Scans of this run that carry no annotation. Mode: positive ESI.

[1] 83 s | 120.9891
intense [>40%] at m/z 84.9596.
moderate [10-40%] at m/z 93.0447.
faint [<10%] at m/z 102.9708.

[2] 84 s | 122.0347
intense [>40%] at m/z 88.9524.
moderate [10-40%] at m/z 87.9556 92.8992 96.0440 97.0073 106.9622 111.0227 112.0386.
faint [<10%] at m/z 90.1247.

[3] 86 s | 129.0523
intense [>40%] at m/z 84.0443.
moderate [10-40%] at m/z 115.0146.
faint [<10%] at m/z 129.0513.

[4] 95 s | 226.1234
intense [>40%] at m/z 179.1113 180.1179.
moderate [10-40%] at m/z 90.9773 134.0904 162.0842 163.0907 226.1234.
faint [<10%] at m/z 135.0965 136.0691 144.9977 161.1021 181.9179 208.9616 212.9627.

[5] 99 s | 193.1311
intense [>40%] at m/z 84.9594 132.9720 135.0440 146.9678 146.9968 160.9675 164.9801 165.0096 174.9911 178.9583 193.1281.
moderate [10-40%] at m/z 100.9913 116.9749 183.0187.

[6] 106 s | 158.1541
intense [>40%] at m/z 116.9661 130.9819 144.9974.
moderate [10-40%] at m/z 80.9453 112.9670 129.9858 158.1537.
faint [<10%] at m/z 96.9627 98.9556 115.9698 131.9534 144.0015 145.9684 154.9823.

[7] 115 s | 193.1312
intense [>40%] at m/z 84.9596 132.9725 135.0439 146.9967 164.9803 165.0086 178.9588.
moderate [10-40%] at m/z 100.9909 116.9760 146.9680 160.9637 174.9932 183.0176 193.1293.

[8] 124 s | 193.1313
intense [>40%] at m/z 84.9596 116.9752 132.9721 135.0444 146.9677 146.9967 164.9808 165.0079 178.9585 193.1285.
moderate [10-40%] at m/z 100.9912 160.9644 174.9913 183.0181.

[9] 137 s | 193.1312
intense [>40%] at m/z 84.9597 100.9912 116.9763 132.9711 135.0435 146.9679 146.9970 160.9675 164.9820 165.0087 178.9592 178.9721 193.1291.
moderate [10-40%] at m/z 183.0179.

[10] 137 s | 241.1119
intense [>40%] at m/z 150.0852.
moderate [10-40%] at m/z 183.9117 201.9232 227.9386.
faint [<10%] at m/z 219.9337 229.9189 241.1084.

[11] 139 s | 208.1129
intense [>40%] at m/z 162.1075 208.1127.
faint [<10%] at m/z 84.9597 135.0964 161.1010 163.1121 178.9488 190.9525 190.9955.

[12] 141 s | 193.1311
intense [>40%] at m/z 84.9595 116.9751 132.9707 135.0440 160.9659 164.9805 165.0077 178.9587.
moderate [10-40%] at m/z 100.9908 146.9677 146.9967 150.9807 178.9719 193.1282.

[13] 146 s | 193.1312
intense [>40%] at m/z 116.9752 132.9706 135.0438 160.9669 164.9801 165.0070 178.9562 178.9739.
moderate [10-40%] at m/z 84.9595 100.9914 146.9672 146.9964 148.9641 150.9808.

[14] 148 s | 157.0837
intense [>40%] at m/z 84.9596 88.9525.
moderate [10-40%] at m/z 91.9400 92.9483 102.9702 106.9635 112.9656 114.9707 128.9863 129.9857 138.9536 143.0012 144.0015 157.0808.

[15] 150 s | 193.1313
intense [>40%] at m/z 116.9755 132.9710 135.0440 160.9665 164.9808 165.0079 178.9736.
moderate [10-40%] at m/z 84.9595 146.9681 146.9969 148.9644 150.9810 174.9912 193.1286.

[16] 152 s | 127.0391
intense [>40%] at m/z 113.0188 127.0357.
moderate [10-40%] at m/z 99.0031.
faint [<10%] at m/z 81.0691 82.0645 95.0079 109.0273 111.0226.

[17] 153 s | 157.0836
intense [>40%] at m/z 84.9596 88.9525 128.9865.
moderate [10-40%] at m/z 91.9401 92.9484 102.9701 106.9632 112.9658 114.9709 115.9695 129.9859 143.0012 144.0008 157.0847.

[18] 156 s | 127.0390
intense [>40%] at m/z 113.0188 127.0354.
moderate [10-40%] at m/z 99.0030.
faint [<10%] at m/z 95.0074 109.0271 111.0221.

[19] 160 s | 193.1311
intense [>40%] at m/z 116.9757 132.9708 135.0440 160.9657 178.9743.
moderate [10-40%] at m/z 84.9598 146.9686 146.9969 147.9655 148.9651 150.9818 164.9805 165.0084 193.1289.

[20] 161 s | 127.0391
intense [>40%] at m/z 113.0188 127.0352.
moderate [10-40%] at m/z 99.0031.
faint [<10%] at m/z 81.0691 95.0075 109.0269 111.0219.

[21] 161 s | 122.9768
intense [>40%] at m/z 95.0490.
moderate [10-40%] at m/z 67.0534 72.9360 79.0533 81.0692 86.9542 90.9021 90.9467 96.0429 97.0061 99.0020 104.9624 113.0169.
faint [<10%] at m/z 122.9740.

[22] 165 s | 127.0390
intense [>40%] at m/z 113.0188 127.0351.
moderate [10-40%] at m/z 99.0029.
faint [<10%] at m/z 95.0075 109.0270 111.0223.

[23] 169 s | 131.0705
intense [>40%] at m/z 84.9597.
moderate [10-40%] at m/z 86.0962 88.9524 102.9695 120.9804.
faint [<10%] at m/z 54.9470 70.9417 88.0751 117.9460.

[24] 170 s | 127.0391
intense [>40%] at m/z 113.0187 127.0354.
moderate [10-40%] at m/z 99.0033.
faint [<10%] at m/z 95.0076 109.0266 111.0226.

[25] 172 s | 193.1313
intense [>40%] at m/z 132.9711 135.0441.
moderate [10-40%] at m/z 84.9598 116.9760 146.9671 147.9652 148.9640 150.9820 160.9656 164.9800 165.0081 165.9753 178.9728 193.1281.

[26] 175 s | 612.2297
intense [>40%] at m/z 612.2296.
moderate [10-40%] at m/z 355.1298 438.1668 466.1605 484.1711.
faint [<10%] at m/z 68.0214 252.0648 269.0918 284.0909 287.1041 302.1029 568.2417 594.2165 595.2075.

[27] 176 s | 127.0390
intense [>40%] at m/z 113.0189 127.0351.
moderate [10-40%] at m/z 99.0033.
faint [<10%] at m/z 95.0075 97.0071 109.0276 111.0224.

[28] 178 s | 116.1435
intense [>40%] at m/z 84.9597.
moderate [10-40%] at m/z 102.9703 116.1433.

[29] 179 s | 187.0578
intense [>40%] at m/z 172.9922 187.0569.
moderate [10-40%] at m/z 80.9451 116.9661 130.9816 131.9533 144.9614 144.9978 154.9833 159.9846.
faint [<10%] at m/z 98.9556 146.9767 173.9933.

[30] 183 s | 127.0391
intense [>40%] at m/z 113.0188.
moderate [10-40%] at m/z 99.0031.
faint [<10%] at m/z 95.0079 97.0066 109.0271 111.0225.

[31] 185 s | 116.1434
intense [>40%] at m/z 84.9596.
moderate [10-40%] at m/z 102.9702 116.1433.

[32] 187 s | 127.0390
intense [>40%] at m/z 113.0187.
moderate [10-40%] at m/z 99.0032.
faint [<10%] at m/z 95.0078 109.0276 111.0228.

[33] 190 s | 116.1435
intense [>40%] at m/z 84.9595.
moderate [10-40%] at m/z 102.9701 116.1432.

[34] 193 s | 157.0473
intense [>40%] at m/z 88.9525.
moderate [10-40%] at m/z 84.9596 92.9004 92.9494 106.9633 112.9659 114.9709 128.9868 129.9863 142.9370 143.0011.
faint [<10%] at m/z 102.9704 144.0000 157.0472.

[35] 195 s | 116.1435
intense [>40%] at m/z 84.9596.
moderate [10-40%] at m/z 102.9701 116.1433.

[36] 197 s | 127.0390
intense [>40%] at m/z 113.0189 127.0352.
moderate [10-40%] at m/z 99.0033.
faint [<10%] at m/z 95.0086 111.0224.

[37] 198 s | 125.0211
intense [>40%] at m/z 111.0234.
moderate [10-40%] at m/z 88.9526 93.0135 97.0079.
faint [<10%] at m/z 78.9970 79.0545 97.0648 106.9636.

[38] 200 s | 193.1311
intense [>40%] at m/z 116.9767 132.9685 135.0437 147.9653 160.9651 178.9771.
moderate [10-40%] at m/z 72.9370 84.9593 90.9475 148.9645 150.9815 164.9799 165.0072 193.1329.

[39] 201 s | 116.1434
intense [>40%] at m/z 84.9596.
moderate [10-40%] at m/z 102.9702 116.1432.

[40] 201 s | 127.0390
intense [>40%] at m/z 113.0187.
moderate [10-40%] at m/z 99.0033.
faint [<10%] at m/z 95.0081 109.0276 111.0226.

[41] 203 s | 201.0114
intense [>40%] at m/z 189.0000.
moderate [10-40%] at m/z 170.9901 174.9852 185.0054.
faint [<10%] at m/z 84.9596 86.0962 102.0907 144.9981 158.9906 173.0050 175.9626.

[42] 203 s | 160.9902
intense [>40%] at m/z 146.9934 159.0134.
moderate [10-40%] at m/z 84.9594 92.9495 96.9375 98.9590 114.9484 115.0144 116.9650 118.9643 129.0306 132.9550 132.9771 146.9730.

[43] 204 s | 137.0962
intense [>40%] at m/z 137.0950.
moderate [10-40%] at m/z 72.9371 86.9546 90.9478 104.9635.
faint [<10%] at m/z 56.9429 74.9527 84.9599 106.9427 110.0589 118.9425 121.1010 122.9745.

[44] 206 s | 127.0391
intense [>40%] at m/z 113.0188 127.0351.
moderate [10-40%] at m/z 99.0031.
faint [<10%] at m/z 109.0278 111.0228.

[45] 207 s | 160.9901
intense [>40%] at m/z 146.9931 159.0137.
moderate [10-40%] at m/z 92.9498 96.9375 98.9593 114.9486 115.0144 116.9651 118.9640 129.0315 130.9814 132.9557 132.9771 146.9734.

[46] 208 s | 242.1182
intense [>40%] at m/z 183.9121 201.9223 227.9385.
moderate [10-40%] at m/z 196.9200 203.9379 214.9297 219.9321 229.9172.
faint [<10%] at m/z 55.9345 84.9596 141.1057 197.0964 200.9182 213.9231.

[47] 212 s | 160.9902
intense [>40%] at m/z 146.9938 159.0138.
moderate [10-40%] at m/z 92.9500 96.9376 98.9590 114.9480 115.0145 116.9651 118.9641 129.0309 130.9812 132.9561 132.9809 146.9730.

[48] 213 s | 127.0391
intense [>40%] at m/z 113.0187.
moderate [10-40%] at m/z 99.0031.
faint [<10%] at m/z 95.0076 109.0270 111.0229.

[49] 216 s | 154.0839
intense [>40%] at m/z 84.9596 113.0188 141.0129.
moderate [10-40%] at m/z 85.9631 90.9032 90.9475 99.0030 140.9399.
faint [<10%] at m/z 86.9541 102.9703 104.9632 108.9587 122.9291 123.0025.

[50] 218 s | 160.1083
intense [>40%] at m/z 100.0756.
moderate [10-40%] at m/z 146.9934.
faint [<10%] at m/z 92.9499 96.9377 114.9495 114.9620 116.9656 117.9661 130.9814 131.9820 132.9564 145.9978 146.9729.

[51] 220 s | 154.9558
intense [>40%] at m/z 113.0188 141.0130.
moderate [10-40%] at m/z 90.9032 99.0032 140.9404.
faint [<10%] at m/z 84.9595 86.9542 90.9472 95.0082 104.9631 106.9436 108.9591 122.9296 123.0027.

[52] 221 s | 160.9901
intense [>40%] at m/z 132.9568 146.9934 159.0139.
moderate [10-40%] at m/z 80.9450 92.9498 96.9375 98.9592 114.9484 115.0148 116.9652 118.9641 129.0299 132.9812 146.9729.

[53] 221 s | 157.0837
intense [>40%] at m/z 88.9524.
moderate [10-40%] at m/z 84.9594 92.9005 92.9495 106.9631 112.9656 114.9708 128.9864 129.9859 142.9373 143.0010.
faint [<10%] at m/z 115.9701 124.9736 144.0008.

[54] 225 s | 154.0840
intense [>40%] at m/z 113.0188 141.0131.
moderate [10-40%] at m/z 84.9597 85.9630 90.9033 90.9474 99.0031 140.9403.
faint [<10%] at m/z 71.9516 86.9544 102.9705 104.9632 108.9587 123.0028.

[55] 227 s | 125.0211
intense [>40%] at m/z 111.0231.
moderate [10-40%] at m/z 88.9525 97.0075.
faint [<10%] at m/z 93.0133.

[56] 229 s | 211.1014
intense [>40%] at m/z 138.0851.
moderate [10-40%] at m/z 104.9627 110.0899 123.0848 132.9585 150.9685 168.9459.
faint [<10%] at m/z 84.9594 90.9471 118.9419 132.9030 136.9531 150.0838 164.9471.

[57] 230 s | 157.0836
intense [>40%] at m/z 88.9524.
moderate [10-40%] at m/z 84.9596 92.9496 106.9632 112.9655 114.9709 128.9867 143.0003 157.0853.
faint [<10%] at m/z 92.9003 115.9699 129.9861 142.9381 144.0011.

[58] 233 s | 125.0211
intense [>40%] at m/z 111.0232.
moderate [10-40%] at m/z 88.9526 93.0129 97.0075.
faint [<10%] at m/z 78.9973 97.0288.

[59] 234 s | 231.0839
intense [>40%] at m/z 231.0837.
moderate [10-40%] at m/z 84.9594 183.9120 198.9880 201.9228 217.9547.
faint [<10%] at m/z 184.9700 188.9254 199.9428 203.0210 203.9376 213.9599 217.0328 219.9328.

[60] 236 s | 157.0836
intense [>40%] at m/z 88.9525.
moderate [10-40%] at m/z 84.9596 92.9495 106.9633 112.9662 114.9707 128.9864 142.9996.
faint [<10%] at m/z 92.9002 102.9704 115.9699 129.9860 142.9376 144.0001.

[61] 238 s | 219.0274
intense [>40%] at m/z 205.0110.
moderate [10-40%] at m/z 172.9503 175.0015 186.9959 190.9967.
faint [<10%] at m/z 84.9597 154.9401 187.0303 190.9561 203.1438 206.9813 219.0284.

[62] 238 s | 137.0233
intense [>40%] at m/z 74.0963 84.9595.
moderate [10-40%] at m/z 88.9525 102.9700 111.0228 114.0891.
faint [<10%] at m/z 106.9628 120.9807.

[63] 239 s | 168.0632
intense [>40%] at m/z 84.9597 85.9631 90.9478 104.9632 108.9589.
moderate [10-40%] at m/z 72.9372 86.9547 102.9479 102.9703 105.9348 106.9435 122.9739 123.9452 150.9684.

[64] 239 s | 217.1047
intense [>40%] at m/z 217.1045.
moderate [10-40%] at m/z 185.0087 203.0173.
faint [<10%] at m/z 84.9591 141.0226 173.0047 183.9120 186.9689 188.9231 189.0013 189.0407 198.9843 199.0254 202.9639.

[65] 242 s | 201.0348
intense [>40%] at m/z 144.9964 159.0129 187.0190.
moderate [10-40%] at m/z 106.9429 108.9593 114.0547 130.9813 132.9028 144.0133 154.9652 172.9497 186.9648.
faint [<10%] at m/z 154.9411 182.9031.

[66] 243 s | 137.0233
intense [>40%] at m/z 74.0964 84.9596.
moderate [10-40%] at m/z 88.9525 102.9702 111.0227 114.0892.
faint [<10%] at m/z 106.9625 120.9808.

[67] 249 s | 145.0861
intense [>40%] at m/z 84.9597.
moderate [10-40%] at m/z 98.9865 102.9701 116.9974 135.0082.
faint [<10%] at m/z 56.9651 120.9806 130.9818.

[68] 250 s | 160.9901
intense [>40%] at m/z 132.9569 146.9931 159.0134.
moderate [10-40%] at m/z 92.9498 96.9376 114.9484 115.0145 116.9653 118.9635 129.0311 130.9812 132.9808 144.9971 146.9728.

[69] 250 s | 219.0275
intense [>40%] at m/z 205.0108.
moderate [10-40%] at m/z 175.0018 186.9962 190.9940 219.0249.
faint [<10%] at m/z 84.9593 154.9394 156.9904 172.9488 187.0299 190.9566 203.1419 206.9780.

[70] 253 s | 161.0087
intense [>40%] at m/z 96.9375 146.9938 159.0135 161.0100.
moderate [10-40%] at m/z 92.9497 114.9483 115.0147 116.9654 129.0311 130.9815 132.9568 132.9817 146.9732 147.0235.

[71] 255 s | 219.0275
intense [>40%] at m/z 133.0172 191.0587 205.0108.
moderate [10-40%] at m/z 56.9649 115.0067 151.0278 172.9497 175.0012 186.9959 190.9962 209.0693.
faint [<10%] at m/z 84.9594 112.9912 189.0464.

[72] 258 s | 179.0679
intense [>40%] at m/z 90.9477 104.9634 179.0643.
moderate [10-40%] at m/z 72.9370 84.9596 118.9430 119.0179 122.9742 132.9586 136.9527 146.9943 147.9662 150.9699 164.9502.

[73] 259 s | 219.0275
intense [>40%] at m/z 205.0101.
moderate [10-40%] at m/z 175.0010 186.9939 187.0339 190.9928 219.0261.
faint [<10%] at m/z 84.9598 120.0813 154.9402 172.9515 190.9568 191.0602 203.1441 206.9808.

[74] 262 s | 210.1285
intense [>40%] at m/z 150.0850 192.0954 193.1014.
moderate [10-40%] at m/z 149.0791 151.0910 191.0893.
faint [<10%] at m/z 122.0899 148.1057 163.1168 164.1235.

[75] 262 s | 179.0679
intense [>40%] at m/z 90.9478 104.9634 179.0643.
moderate [10-40%] at m/z 72.9370 74.9526 84.9597 118.9428 119.0179 122.9732 132.9586 132.9697 136.9536 150.9680 159.0117.

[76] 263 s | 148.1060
intense [>40%] at m/z 148.1055.
moderate [10-40%] at m/z 84.9596 121.0825.
faint [<10%] at m/z 102.9700 106.9917 111.0230 120.0884.

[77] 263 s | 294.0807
intense [>40%] at m/z 266.0858.
moderate [10-40%] at m/z 265.0795 283.0900 284.0962.
faint [<10%] at m/z 56.9650 84.9596 178.0477 179.0537 196.0572 197.0645 220.0807 247.0696 248.0768 294.0804.

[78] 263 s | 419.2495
intense [>40%] at m/z 192.0955 193.1016 210.1283.
moderate [10-40%] at m/z 150.0851 191.0893.
faint [<10%] at m/z 149.0792 151.0911.

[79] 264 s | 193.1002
intense [>40%] at m/z 152.0940.
moderate [10-40%] at m/z 124.0997 150.1153 151.0909.
faint [<10%] at m/z 84.9597 123.0957 148.1047 150.0851 175.0879.

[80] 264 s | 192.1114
intense [>40%] at m/z 150.0850.
moderate [10-40%] at m/z 122.0901 148.1057 151.0909.

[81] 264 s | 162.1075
intense [>40%] at m/z 84.9596 135.0987 162.1089.
moderate [10-40%] at m/z 102.9691 136.1058.
faint [<10%] at m/z 88.9520 98.9865 120.9793 132.0775 133.0839 134.0913 144.0773 145.0836 148.9730.

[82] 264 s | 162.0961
intense [>40%] at m/z 88.9684 104.9633 136.1057 137.1118.
moderate [10-40%] at m/z 72.9371 74.9527 90.9477 105.9347 118.9423 132.9582 134.0897 145.0836 146.0900 150.9690.

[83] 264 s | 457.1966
intense [>40%] at m/z 265.0792 266.0853.
moderate [10-40%] at m/z 247.0687 248.0748 267.0908 283.0894 284.0963 285.1012 411.1684 438.1565 439.1612 455.1826 457.1916.
faint [<10%] at m/z 178.0475.

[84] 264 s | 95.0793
intense [>40%] at m/z 95.0786.
moderate [10-40%] at m/z 67.0547.
faint [<10%] at m/z 62.9295 68.0494 68.0572.

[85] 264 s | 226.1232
intense [>40%] at m/z 179.1114 180.1178 226.1232.
moderate [10-40%] at m/z 134.0899 162.0838 163.0907.
faint [<10%] at m/z 135.0963 136.0694 161.1025.

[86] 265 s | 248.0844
intense [>40%] at m/z 203.0223 221.0343.
moderate [10-40%] at m/z 84.9595 148.1068 185.0131 192.9118 202.0770 202.1273 204.9844 220.9049 229.0913 230.0943 234.9546.
faint [<10%] at m/z 174.9014.

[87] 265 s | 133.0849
intense [>40%] at m/z 84.9596.
moderate [10-40%] at m/z 102.9702.

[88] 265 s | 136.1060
intense [>40%] at m/z 136.1056.
faint [<10%] at m/z 56.0439 72.9366 84.9593 85.9629 86.9552 91.0535 104.9632 118.0725 119.0687 120.0756 121.0824 134.0906.

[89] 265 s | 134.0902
intense [>40%] at m/z 84.9596.
moderate [10-40%] at m/z 102.9702 134.0902.

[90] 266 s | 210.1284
intense [>40%] at m/z 150.0851 192.0955 193.1012.
moderate [10-40%] at m/z 149.0790 151.0909 191.0892.
faint [<10%] at m/z 122.0902 148.1057 149.1113 163.1168 164.1228.

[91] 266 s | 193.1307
intense [>40%] at m/z 151.0907.
moderate [10-40%] at m/z 123.0959 149.1113.
faint [<10%] at m/z 150.0857 152.0944 174.0848.

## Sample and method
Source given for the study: Mus musculus
MS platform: Q Exactive HF
Study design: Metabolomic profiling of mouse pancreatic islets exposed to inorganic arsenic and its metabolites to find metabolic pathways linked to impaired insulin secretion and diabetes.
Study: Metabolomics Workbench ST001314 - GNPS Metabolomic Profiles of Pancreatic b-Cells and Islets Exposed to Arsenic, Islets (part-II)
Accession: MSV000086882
